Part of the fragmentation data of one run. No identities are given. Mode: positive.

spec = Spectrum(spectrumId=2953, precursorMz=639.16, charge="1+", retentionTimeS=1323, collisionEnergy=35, productMz=[181.10, 207.16, 397.04, 414.42, 415.16, 440.86, 607.37, 621.07], i=[16, 100, 9, 4, 27, 6, 5, 71])

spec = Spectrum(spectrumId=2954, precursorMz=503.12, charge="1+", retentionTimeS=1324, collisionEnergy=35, productMz=[255.11, 256.17, 417.19, 485.14], i=[100, 13, 4, 3])

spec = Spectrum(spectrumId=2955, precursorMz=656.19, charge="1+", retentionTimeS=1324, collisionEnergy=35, productMz=[206.98, 219.07, 343.45, 355.40, 373.50, 391.12, 397.14, 415.19, 416.38, 441.08, 486.13, 533.28, 574.14, 608.44, 618.45, 621.00, 631.13, 638.26], i=[68, 22, 6, 4, 5, 4, 32, 53, 7, 11, 5, 12, 4, 10, 5, 100, 13, 6])

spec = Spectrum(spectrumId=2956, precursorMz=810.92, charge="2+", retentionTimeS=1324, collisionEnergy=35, productMz=[666.10, 667.19, 680.04, 681.04, 722.70, 736.47, 737.21, 788.18, 789.21, 793.28, 794.11, 1065.52, 1066.57, 1164.59, 1165.70, 1166.63, 1221.59, 1222.56], i=[23, 10, 98, 20, 24, 100, 92, 27, 6, 17, 8, 9, 7, 36, 20, 6, 11, 8])

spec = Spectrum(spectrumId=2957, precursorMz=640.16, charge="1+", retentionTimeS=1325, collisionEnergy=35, productMz=[181.17, 207.19, 208.18, 397.04, 415.04, 416.16, 423.17, 441.02, 607.23, 608.22, 620.91, 621.92, 623.35], i=[12, 100, 9, 7, 25, 2, 6, 7, 5, 3, 52, 10, 8])

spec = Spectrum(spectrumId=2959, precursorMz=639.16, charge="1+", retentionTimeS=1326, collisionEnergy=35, productMz=[181.20, 207.19, 397.11, 415.07, 441.15, 607.39, 620.95], i=[10, 100, 11, 20, 4, 4, 58])

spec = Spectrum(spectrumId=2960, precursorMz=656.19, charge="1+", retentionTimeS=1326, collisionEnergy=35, productMz=[207.21, 219.27, 397.19, 408.40, 415.14, 431.27, 432.92, 440.91, 450.36, 455.43, 484.16, 487.17, 579.29, 609.53, 621.02, 637.46, 638.36, 639.05], i=[100, 12, 10, 5, 43, 5, 6, 5, 9, 5, 8, 5, 5, 6, 86, 6, 11, 9])

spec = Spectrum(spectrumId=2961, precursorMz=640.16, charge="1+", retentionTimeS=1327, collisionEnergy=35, productMz=[181.05, 207.06, 208.14, 397.06, 414.95, 416.03, 440.99, 608.30, 613.49, 620.99, 622.07, 623.14], i=[9, 100, 9, 9, 32, 4, 6, 3, 3, 61, 10, 10])

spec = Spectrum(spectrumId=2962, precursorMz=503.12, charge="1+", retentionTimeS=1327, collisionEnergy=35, productMz=[255.14, 256.16, 417.14, 485.14], i=[100, 13, 5, 3])

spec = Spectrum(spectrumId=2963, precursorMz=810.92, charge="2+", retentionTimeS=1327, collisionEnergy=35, productMz=[665.87, 666.59, 679.83, 680.60, 681.44, 722.44, 723.11, 736.63, 737.44, 738.09, 788.20, 793.40, 994.43, 1065.56, 1164.61, 1165.60, 1221.64, 1222.65], i=[15, 14, 38, 30, 5, 9, 13, 100, 12, 8, 19, 8, 5, 8, 20, 14, 10, 5])

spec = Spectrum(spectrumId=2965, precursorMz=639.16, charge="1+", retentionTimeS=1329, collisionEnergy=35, productMz=[181.05, 192.15, 207.19, 397.07, 414.95, 441.11, 557.87, 579.20, 607.40, 608.55, 620.29, 621.08], i=[12, 2, 100, 9, 20, 6, 2, 4, 5, 3, 5, 58])

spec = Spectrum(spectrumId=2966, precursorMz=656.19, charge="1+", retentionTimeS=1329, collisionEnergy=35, productMz=[207.10, 293.10, 396.38, 399.13, 414.51, 415.20, 450.35, 458.84, 465.37, 471.92, 497.59, 578.89, 608.41, 620.95, 623.24, 636.49, 637.31, 638.43], i=[100, 5, 5, 5, 25, 31, 5, 5, 7, 5, 6, 6, 8, 98, 9, 16, 9, 39])

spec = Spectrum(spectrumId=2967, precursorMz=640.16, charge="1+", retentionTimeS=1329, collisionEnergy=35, productMz=[181.17, 182.21, 207.19, 208.25, 396.99, 398.15, 415.04, 416.08, 423.11, 427.29, 441.05, 448.30, 583.71, 607.35, 608.26, 620.95, 622.05, 623.26], i=[5, 2, 100, 8, 6, 2, 23, 3, 3, 3, 5, 2, 2, 4, 2, 56, 11, 5])

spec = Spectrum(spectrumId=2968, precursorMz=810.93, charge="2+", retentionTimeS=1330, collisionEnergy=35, productMz=[666.10, 680.11, 681.02, 722.68, 727.69, 736.63, 737.54, 788.08, 789.01, 793.17, 794.08, 994.49, 1065.55, 1164.58, 1165.63, 1166.63, 1221.65, 1222.63], i=[18, 49, 10, 18, 6, 100, 18, 13, 5, 9, 5, 5, 9, 20, 9, 4, 8, 4])

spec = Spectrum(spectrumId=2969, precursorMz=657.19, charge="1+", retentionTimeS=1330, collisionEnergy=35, productMz=[207.09, 208.15, 219.15, 390.42, 397.07, 415.05, 416.07, 463.82, 496.35, 519.20, 575.38, 608.30, 620.97, 621.96, 637.02, 638.50, 639.47, 640.66], i=[93, 19, 9, 8, 9, 78, 7, 9, 8, 11, 13, 10, 100, 28, 15, 68, 14, 9])

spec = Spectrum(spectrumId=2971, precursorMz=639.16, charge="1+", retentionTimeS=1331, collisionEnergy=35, productMz=[181.21, 207.10, 256.27, 337.43, 397.06, 415.05, 427.39, 441.06, 523.09, 549.41, 607.31, 608.34, 620.91], i=[13, 100, 2, 2, 7, 25, 2, 3, 2, 4, 10, 3, 59])

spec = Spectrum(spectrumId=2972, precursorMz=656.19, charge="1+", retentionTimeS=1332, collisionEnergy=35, productMz=[207.08, 287.36, 332.15, 355.11, 356.35, 357.61, 415.14, 443.28, 540.42, 578.69, 582.28, 588.55, 608.16, 619.77, 620.87, 631.68, 637.71, 638.49], i=[100, 7, 11, 8, 10, 8, 36, 12, 12, 18, 14, 12, 22, 37, 76, 10, 10, 15])

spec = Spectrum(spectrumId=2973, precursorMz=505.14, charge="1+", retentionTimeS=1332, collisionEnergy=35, productMz=[255.18, 257.11, 258.12, 385.04], i=[12, 100, 8, 4])

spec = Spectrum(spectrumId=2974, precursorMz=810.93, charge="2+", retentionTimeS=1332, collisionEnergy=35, productMz=[665.87, 666.56, 679.82, 680.46, 681.16, 722.58, 723.63, 727.53, 736.37, 737.13, 788.14, 793.58, 1065.63, 1164.54, 1165.61, 1166.68, 1221.64, 1222.70], i=[17, 9, 58, 39, 13, 27, 8, 7, 78, 100, 22, 9, 11, 27, 13, 7, 14, 9])

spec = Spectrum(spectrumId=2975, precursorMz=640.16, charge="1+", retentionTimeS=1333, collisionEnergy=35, productMz=[181.04, 207.16, 208.21, 397.10, 414.90, 440.70, 448.35, 459.17, 507.12, 597.41, 607.52, 608.63, 612.72, 613.52, 620.42, 621.04, 622.12, 623.29], i=[18, 100, 18, 13, 46, 15, 7, 6, 6, 5, 28, 6, 6, 7, 12, 75, 22, 24])

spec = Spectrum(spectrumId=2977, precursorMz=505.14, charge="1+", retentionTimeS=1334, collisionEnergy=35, productMz=[255.13, 257.11, 258.13, 385.15], i=[8, 100, 9, 4])

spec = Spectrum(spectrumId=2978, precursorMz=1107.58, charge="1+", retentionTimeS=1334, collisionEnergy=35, productMz=[381.55, 403.69, 421.46, 439.33, 440.15, 457.39, 597.21, 615.31, 616.31, 631.39, 633.26, 812.92, 841.44, 961.20, 966.63, 980.85, 981.49, 1078.91], i=[15, 32, 38, 79, 13, 85, 32, 100, 12, 16, 10, 12, 14, 11, 13, 35, 15, 11])

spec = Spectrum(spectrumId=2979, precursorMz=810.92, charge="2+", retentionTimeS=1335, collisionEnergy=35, productMz=[666.13, 680.13, 681.14, 722.41, 723.12, 727.75, 736.63, 737.57, 787.87, 788.62, 793.05, 994.62, 1065.52, 1066.54, 1164.57, 1165.56, 1221.61, 1222.59], i=[17, 50, 12, 10, 9, 6, 100, 18, 10, 10, 6, 6, 6, 5, 18, 14, 8, 6])

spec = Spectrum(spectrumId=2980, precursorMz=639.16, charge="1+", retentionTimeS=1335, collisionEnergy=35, productMz=[181.34, 207.09, 251.81, 341.19, 396.03, 397.20, 414.52, 415.25, 428.89, 453.31, 507.66, 605.36, 607.33, 609.41, 619.29, 620.46, 621.14, 622.30], i=[5, 100, 6, 8, 8, 15, 11, 16, 11, 5, 8, 5, 28, 6, 20, 14, 29, 9])

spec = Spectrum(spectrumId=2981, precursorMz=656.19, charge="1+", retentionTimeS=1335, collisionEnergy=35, productMz=[193.09, 207.20, 349.09, 355.36, 356.40, 371.56, 407.07, 414.53, 442.55, 525.38, 526.26, 607.73, 609.45, 618.77, 620.05, 621.09, 626.28, 638.51], i=[11, 32, 8, 40, 79, 13, 8, 9, 11, 10, 8, 8, 25, 27, 100, 47, 9, 12])

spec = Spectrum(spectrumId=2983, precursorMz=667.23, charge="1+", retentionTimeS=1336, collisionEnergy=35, productMz=[325.37, 339.15, 401.28, 417.39, 418.90, 509.85, 526.96, 587.36, 615.57, 616.73, 617.37, 622.89, 631.00, 633.12, 647.26, 648.16, 649.23, 650.26], i=[14, 22, 21, 14, 27, 18, 25, 18, 20, 17, 16, 16, 30, 14, 39, 100, 56, 17])

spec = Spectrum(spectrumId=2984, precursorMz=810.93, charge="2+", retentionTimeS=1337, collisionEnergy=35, productMz=[308.35, 666.12, 667.06, 680.11, 681.08, 722.66, 727.86, 736.59, 737.54, 788.13, 789.13, 793.27, 1065.56, 1066.56, 1164.56, 1165.66, 1221.70, 1222.70], i=[4, 21, 5, 70, 11, 16, 6, 100, 24, 14, 4, 11, 8, 4, 19, 12, 9, 5])

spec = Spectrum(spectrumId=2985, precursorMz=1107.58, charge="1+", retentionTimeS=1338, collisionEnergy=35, productMz=[421.39, 439.46, 457.47, 595.27, 597.24, 615.37, 669.50, 795.31, 896.46, 949.82, 958.41, 959.08, 960.99, 980.88, 981.64, 1009.56, 1051.19, 1078.85], i=[46, 85, 83, 24, 47, 100, 29, 29, 33, 24, 32, 24, 25, 35, 26, 35, 27, 64])

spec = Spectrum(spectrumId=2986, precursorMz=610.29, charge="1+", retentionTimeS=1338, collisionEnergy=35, productMz=[177.16, 195.20, 236.25, 365.22, 366.22, 368.22, 396.33, 397.28, 398.34, 415.01, 436.24, 448.25, 449.24, 450.28, 577.33, 578.33, 591.10, 592.20], i=[3, 15, 10, 14, 4, 12, 5, 100, 25, 3, 12, 99, 21, 4, 22, 6, 9, 5])

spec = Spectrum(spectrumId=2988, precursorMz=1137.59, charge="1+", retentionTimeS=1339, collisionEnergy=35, productMz=[381.50, 411.40, 421.46, 438.78, 439.44, 457.38, 579.40, 597.33, 601.05, 615.23, 616.25, 632.80, 633.42, 794.88, 966.18, 975.11, 1081.69, 1121.73], i=[5, 5, 38, 5, 47, 75, 13, 23, 5, 100, 5, 4, 7, 10, 8, 16, 56, 27])

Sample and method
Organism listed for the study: Glycine max
MS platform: LTQ-FT (Thermo Fisher Scientific)
Run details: organism: Glycine max; tissue: green seed; cultivar: Koitozairai
Dataset: Comparison of seed metabolites among soybean varieties
